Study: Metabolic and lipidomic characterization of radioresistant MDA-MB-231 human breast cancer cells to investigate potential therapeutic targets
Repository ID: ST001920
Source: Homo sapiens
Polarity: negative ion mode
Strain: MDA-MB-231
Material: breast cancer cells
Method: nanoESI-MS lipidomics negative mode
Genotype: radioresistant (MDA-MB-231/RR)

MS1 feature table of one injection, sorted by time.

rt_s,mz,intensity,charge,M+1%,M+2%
95,791.7,2.5e3,-,-,-
95,558.2,5.1e3,-,-,-
95,613.3,3.9e3,-,-,-
95,774.5,2.9e3,-,-,-
95,592.4,3.9e3,-,-,-
95,776.5,3.3e3,-,-,-
95,883.5,2.9e3,-,-,-
95,1012.5,2.8e3,-,-,-
96,748.6,6.1e3,-,-,-
96,576.1,4.1e3,-,-,-
96,597.6,3.5e3,-,-,-
96,775.6,3.3e3,-,-,-
96,642.1,2.9e3,-,-,-
96,773.6,2.5e3,-,-,-
96,759.6,6.7e3,-,-,-
96,539.1,6.3e3,-,-,-
96,590.1,5.7e3,-,-,-
96,790.4,5.1e3,-,-,-
96,509.1,4.9e3,-,-,-
96,511.1,4.6e3,-,-,-
96,766.6,3.7e3,-,-,-
96,550.1,3.6e3,-,-,-
96,831.9,2.6e3,-,-,-
96,1039.8,3.7e3,-,-,-
96,750.8,3.6e3,-,-,-
96,639.1,2.5e3,-,-,-
96,718.4,5.3e3,-,-,-
96,818.4,4.7e3,-,-,-
96,836.6,3.7e3,-,-,-
96,597.5,3.6e3,-,-,-
96,1066.6,3.4e3,-,-,-
96,549.8,3.4e3,-,-,-
96,834.0,2.6e3,-,-,-
96,808.0,6.3e3,-,-,-
96,789.4,6.1e3,-,-,-
96,560.4,5.4e3,-,-,-
96,749.6,3.6e3,-,-,-
96,511.4,3.5e3,-,-,-
96,615.4,3.3e3,-,-,-
96,1015.6,2.6e3,-,-,-
96,844.4,2.6e3,-,-,-
96,509.3,4.1e3,-,-,-
96,834.4,3.6e3,-,-,-
96,721.5,2.9e3,-,-,-
96,888.6,2.7e3,-,-,-
96,805.5,3.7e3,-,-,-
96,631.7,3.6e3,-,-,-
96,634.1,3.0e3,-,-,-
96,1064.0,2.8e3,-,-,-
96,551.8,2.6e3,-,-,-
96,784.2,4.2e3,-,-,-
96,835.5,3.5e3,-,-,-
96,719.6,3.5e3,-,-,-
97,612.7,5.1e3,-,-,-
97,606.4,4.6e3,-,-,-
97,809.1,3.7e3,-,-,-
97,818.7,3.5e3,-,-,-
97,831.6,3.3e3,-,-,-
97,534.0,3.1e3,-,-,-
97,618.1,3.0e3,-,-,-
97,595.7,2.7e3,-,-,-
97,1012.5,2.6e3,1,60,-
97,512.1,2.5e3,-,-,-
97,886.6,5.9e3,-,-,-
97,588.1,5.6e3,-,-,-
97,581.0,3.6e3,-,-,-
97,846.4,2.9e3,1,64,-
97,1039.4,2.7e3,-,-,-
97,612.2,6.5e3,-,-,-
97,750.6,4.1e3,-,-,-
97,591.4,3.9e3,-,-,-
97,507.0,2.6e3,-,-,-
97,596.2,6.4e3,-,-,-
97,578.1,5.7e3,-,-,-
97,557.0,4.5e3,-,-,-
97,580.1,4.3e3,-,-,-
97,1068.7,2.9e3,-,-,-
97,744.6,2.9e3,-,-,-
97,626.1,2.7e3,-,-,-
97,615.0,3.8e3,-,-,-
97,1041.6,2.8e3,-,-,-
97,805.0,2.6e3,-,-,-
97,608.6,6.1e3,-,-,-
97,745.6,3.6e3,-,-,-
97,590.8,2.6e3,-,-,-
97,607.9,6.5e3,-,-,-
97,761.4,5.9e3,-,-,-
97,559.5,4.2e3,-,-,-
97,597.4,3.5e3,-,-,-
97,1061.8,2.7e3,-,-,-
97,776.5,2.6e3,-,-,-
97,666.1,2.5e3,-,-,-
97,552.2,3.9e3,-,-,-
97,721.6,3.6e3,-,-,-
97,888.6,3.1e3,-,-,-
97,1088.5,3.0e3,-,-,-
97,600.4,2.8e3,-,-,-
97,1012.5,2.8e3,-,-,-
98,1041.2,2.6e3,-,-,-
98,873.6,2.6e3,-,-,-
98,818.5,5.7e3,-,-,-
98,614.2,4.6e3,-,-,-
98,863.6,4.4e3,-,-,-
98,783.9,3.8e3,-,-,-
98,784.7,3.7e3,-,-,-
98,589.0,3.6e3,-,-,-
98,811.1,2.5e3,-,-,-
98,606.3,4.7e3,-,-,-
98,775.5,4.7e3,-,-,-
98,810.4,4.1e3,1,63,-
98,805.5,4.0e3,-,-,-
98,835.5,3.9e3,-,-,-
98,549.1,3.5e3,-,-,-
98,833.7,3.4e3,-,-,-
98,508.4,2.8e3,-,-,-
98,569.3,2.6e3,-,-,-
98,748.1,2.6e3,-,-,-
98,838.5,2.6e3,-,-,-
98,606.9,6.4e3,-,-,-
98,551.0,3.7e3,-,-,-
98,722.6,3.6e3,1,47,-
98,579.9,3.5e3,-,-,-
98,594.9,3.4e3,-,-,-
98,774.6,3.2e3,-,-,-
98,693.6,2.6e3,-,-,-
98,576.9,2.6e3,-,-,-
98,746.5,2.6e3,-,-,-
98,535.9,6.6e3,-,-,-
98,761.3,6.2e3,1,58,-
98,887.6,5.9e3,-,-,-
98,886.6,5.8e3,-,-,-
98,790.3,4.6e3,-,-,-
98,607.6,4.0e3,-,-,-
98,550.2,3.8e3,-,-,-
98,598.3,3.1e3,-,-,-
98,635.3,2.7e3,-,-,-
98,582.2,6.0e3,-,-,-
98,589.6,3.3e3,-,-,-
98,593.6,3.2e3,-,-,-
98,579.3,2.9e3,-,-,-
98,551.3,2.8e3,-,-,-
98,762.1,2.7e3,-,-,-
98,1038.1,2.7e3,-,-,-
98,744.7,2.6e3,-,-,-
98,864.5,2.5e3,-,-,-
98,568.1,5.5e3,-,-,-
98,593.2,3.7e3,-,-,-
98,832.5,2.9e3,-,-,-
99,808.2,6.4e3,-,-,-
99,616.0,5.9e3,-,-,-
99,810.6,3.5e3,-,-,-
99,640.2,2.7e3,-,-,-
99,589.1,4.8e3,-,-,-
99,818.4,4.8e3,1,81,-
99,587.7,4.5e3,-,-,-
99,1038.6,3.0e3,-,-,-
99,792.4,2.7e3,-,-,-
99,1067.0,2.5e3,-,-,-
99,511.0,4.8e3,-,-,-
99,844.4,2.8e3,-,-,-
99,1087.2,2.5e3,1,91,-
99,538.1,5.6e3,-,-,-
99,567.0,4.9e3,-,-,-
99,595.8,4.4e3,-,-,-
99,592.5,4.3e3,-,-,-
99,575.9,4.0e3,-,-,-
99,1067.8,3.2e3,1,73,-
99,533.0,2.7e3,-,-,-
99,776.4,2.7e3,-,-,-
99,639.8,2.5e3,-,-,-
99,509.0,5.6e3,1,46,-
99,810.1,3.8e3,1,53,-
99,590.5,3.2e3,-,-,-
99,590.1,4.5e3,-,-,-
99,1067.6,3.6e3,-,-,-
99,883.7,2.5e3,1,79,-
99,578.2,5.5e3,-,-,-
99,886.5,5.2e3,-,-,-
99,592.1,5.0e3,-,-,-
99,576.1,4.5e3,-,-,-
99,537.8,4.3e3,-,-,-
99,599.9,4.2e3,1,37,-
99,591.5,3.2e3,-,-,-
99,816.4,2.7e3,-,-,-
99,666.2,2.6e3,1,67,-
99,539.2,5.6e3,-,-,-
99,805.5,3.9e3,-,-,-
99,552.2,3.7e3,-,-,-
99,597.8,3.5e3,-,-,-
99,865.6,3.4e3,-,-,-
99,1041.3,2.8e3,-,-,-
99,773.6,2.6e3,-,-,-
100,718.6,5.5e3,-,-,-
100,616.2,4.8e3,-,-,-
100,1064.6,3.2e3,-,-,-
100,1014.6,3.2e3,-,-,-
100,641.2,2.9e3,-,-,-
100,550.0,4.4e3,-,-,-
100,581.1,3.7e3,-,-,-
100,559.7,3.6e3,-,-,-
100,833.3,3.1e3,-,-,-
100,636.0,2.7e3,-,-,-
100,887.6,5.4e3,-,-,-
100,604.9,3.2e3,-,-,-
100,599.1,2.6e3,-,-,-
100,575.8,4.0e3,-,-,-
100,1063.4,3.0e3,-,-,-
100,783.2,2.6e3,-,-,-
100,1085.9,2.5e3,-,-,-
100,718.3,3.2e3,-,-,-
100,617.9,2.8e3,-,-,-
100,1061.0,2.8e3,1,97,-
100,751.5,2.6e3,-,-,-
100,538.9,5.4e3,-,-,-
100,757.8,3.6e3,-,-,-
100,1065.2,3.0e3,-,-,-
100,636.9,2.9e3,-,-,-
100,535.7,5.8e3,-,-,-
100,556.7,4.4e3,-,-,-
100,630.1,3.3e3,-,-,-
100,1039.5,2.7e3,-,-,-
100,820.5,2.5e3,-,-,-
100,750.6,4.2e3,-,-,-
100,775.5,3.6e3,-,-,-
100,766.5,3.2e3,-,-,-
100,716.5,3.0e3,-,-,-
100,614.9,2.9e3,-,-,-
100,549.6,2.8e3,-,-,-
100,638.1,2.7e3,-,-,-
100,762.7,2.7e3,-,-,-
101,567.1,5.0e3,-,-,-
101,633.0,4.6e3,1,64,-
101,549.9,3.8e3,-,-,-
101,593.1,3.1e3,-,-,-
101,748.2,2.6e3,-,-,-
101,720.6,2.5e3,-,-,-
101,747.7,4.8e3,-,-,-
101,1041.9,2.9e3,-,-,-
101,641.0,2.8e3,-,-,-
101,596.3,5.4e3,-,-,-
101,534.0,3.7e3,-,-,-
101,749.6,3.3e3,-,-,-
101,577.5,3.2e3,-,-,-
101,883.5,3.2e3,1,53,-
101,614.4,3.2e3,-,-,-
101,776.5,3.0e3,-,-,-
101,556.2,2.9e3,-,-,-
101,864.7,2.8e3,-,-,-
101,809.6,2.6e3,-,-,-
101,551.2,3.6e3,-,-,-
101,508.2,2.9e3,-,-,-
101,804.5,2.8e3,-,-,-
101,558.0,4.6e3,-,-,-
101,835.5,4.0e3,1,77,-
101,595.9,4.0e3,-,-,-
101,596.5,3.8e3,-,-,-
101,591.0,3.4e3,-,-,-
101,1039.8,3.0e3,-,-,-
101,510.7,2.8e3,-,-,-
101,560.8,6.4e3,-,-,-
101,807.1,5.7e3,-,-,-
101,784.1,4.6e3,-,-,-
101,510.1,3.2e3,-,-,-
101,883.5,2.7e3,-,-,-
101,641.9,2.5e3,-,-,-
101,637.2,2.5e3,-,-,-
101,722.6,3.7e3,-,-,-
101,598.2,3.7e3,-,-,-
101,816.4,2.8e3,-,-,-
101,568.2,4.4e3,1,37,-
101,633.4,2.5e3,-,-,-
102,511.1,4.6e3,-,-,-
102,758.2,4.5e3,-,-,-
102,693.5,3.2e3,-,-,-
102,1063.1,2.6e3,-,-,-
102,508.1,2.5e3,-,-,-
102,887.7,5.0e3,-,-,-
102,559.7,4.3e3,-,-,-
102,744.6,3.1e3,-,-,-
102,638.1,3.0e3,-,-,-
102,595.1,5.0e3,-,-,-
102,550.1,4.9e3,-,-,-
102,819.5,3.5e3,-,-,-
102,640.0,3.3e3,-,-,-
102,593.6,3.0e3,-,-,-
102,510.2,2.9e3,-,-,-
102,578.0,6.2e3,-,-,-
102,607.8,5.5e3,-,-,-
102,538.2,5.0e3,-,-,-
102,595.2,4.7e3,-,-,-
102,632.9,4.3e3,-,-,-
102,758.2,4.3e3,-,-,-
102,533.1,3.5e3,-,-,-
102,615.0,3.3e3,-,-,-
102,808.4,5.3e3,-,-,-
102,835.6,4.8e3,-,-,-
102,576.4,2.9e3,-,-,-
102,844.4,2.8e3,-,-,-
102,745.5,2.7e3,-,-,-
102,774.6,2.6e3,-,-,-
102,589.0,4.3e3,-,-,-
102,1039.2,3.5e3,-,-,-
102,832.4,3.1e3,-,-,-
102,762.4,3.0e3,-,-,-
102,539.1,6.1e3,1,53,-
102,606.7,5.9e3,-,-,-
102,1040.4,3.9e3,1,73,-
102,509.4,3.9e3,-,-,-
102,635.0,3.0e3,-,-,-
102,539.8,2.5e3,-,-,-
102,609.9,5.7e3,-,-,-
102,556.9,5.4e3,-,-,-
102,784.9,4.9e3,-,-,-
102,588.3,4.3e3,-,-,-
102,631.1,4.2e3,-,-,-
102,1064.5,2.7e3,-,-,-
103,818.4,5.5e3,-,-,-
103,887.6,5.4e3,-,-,-
103,607.2,5.2e3,-,-,-
103,1068.3,2.7e3,-,-,-
103,640.1,2.7e3,-,-,-
103,631.4,2.6e3,-,-,-
103,718.6,5.1e3,-,-,-
103,783.4,2.8e3,-,-,-
103,582.5,6.7e3,-,-,-
103,509.1,5.4e3,-,-,-
103,588.0,5.3e3,-,-,-
103,774.5,4.0e3,-,-,-
103,580.6,3.7e3,-,-,-
103,791.5,3.0e3,-,-,-
103,618.1,2.9e3,-,-,-
103,561.4,6.4e3,-,-,-
103,613.2,5.3e3,-,-,-
103,606.2,4.3e3,-,-,-
103,719.5,4.2e3,-,-,-
103,836.3,3.3e3,-,-,-
103,744.8,3.1e3,-,-,-
103,888.8,2.8e3,-,-,-
103,789.4,5.9e3,-,-,-
103,612.8,4.9e3,-,-,-
103,721.6,3.7e3,-,-,-
103,597.2,3.5e3,-,-,-
103,746.4,3.1e3,-,-,-
103,616.1,5.5e3,-,-,-
103,550.5,3.6e3,-,-,-
103,775.6,3.5e3,-,-,-
103,722.5,2.8e3,-,-,-
103,792.3,2.8e3,-,-,-
103,626.0,2.7e3,-,-,-
103,1042.4,2.5e3,-,-,-
103,615.3,3.8e3,-,-,-
103,693.5,2.9e3,-,-,-
103,1060.4,2.7e3,1,77,-
103,552.7,2.5e3,-,-,-
104,606.7,6.1e3,-,-,-
104,538.9,5.7e3,-,-,-
104,790.4,5.1e3,-,-,-
104,509.1,5.1e3,-,-,-
104,1040.6,3.7e3,-,-,-
104,861.6,3.2e3,1,62,-
104,569.1,2.6e3,-,-,-
104,507.0,2.5e3,-,-,-
104,537.7,4.6e3,-,-,-
104,636.3,2.8e3,-,-,-
104,792.6,2.6e3,-,-,-
104,510.7,4.3e3,-,-,-
104,834.4,3.9e3,-,-,-
104,773.6,3.1e3,-,-,-
104,633.2,2.8e3,-,-,-
104,832.1,2.8e3,-,-,-
104,1012.5,2.7e3,1,63,-
104,762.2,2.6e3,-,-,-
104,600.6,2.6e3,-,-,-
104,886.6,5.7e3,-,-,-
104,863.7,4.4e3,-,-,-
104,580.2,3.9e3,-,-,-
104,766.6,3.8e3,-,-,-
104,1036.6,2.7e3,1,79,-
104,774.4,2.6e3,-,-,-
104,592.1,4.9e3,-,-,-
104,764.5,2.8e3,-,-,-
104,592.1,4.4e3,-,-,-
104,617.1,3.6e3,-,-,-
104,605.0,3.2e3,-,-,-
104,693.5,2.8e3,-,-,-
104,1014.6,2.7e3,-,-,-
104,748.6,5.7e3,-,-,-
104,600.0,3.7e3,-,-,-
104,757.5,3.1e3,-,-,-
104,746.6,3.1e3,-,-,-
104,758.8,2.8e3,-,-,-
104,510.1,2.8e3,-,-,-
105,561.5,5.6e3,-,-,-
105,1014.5,3.1e3,-,-,-
105,1088.6,2.5e3,-,-,-
105,808.8,4.8e3,-,-,-
105,833.5,4.1e3,-,-,-
105,606.1,3.9e3,-,-,-
105,833.2,2.6e3,-,-,-
105,831.5,4.0e3,1,74,-
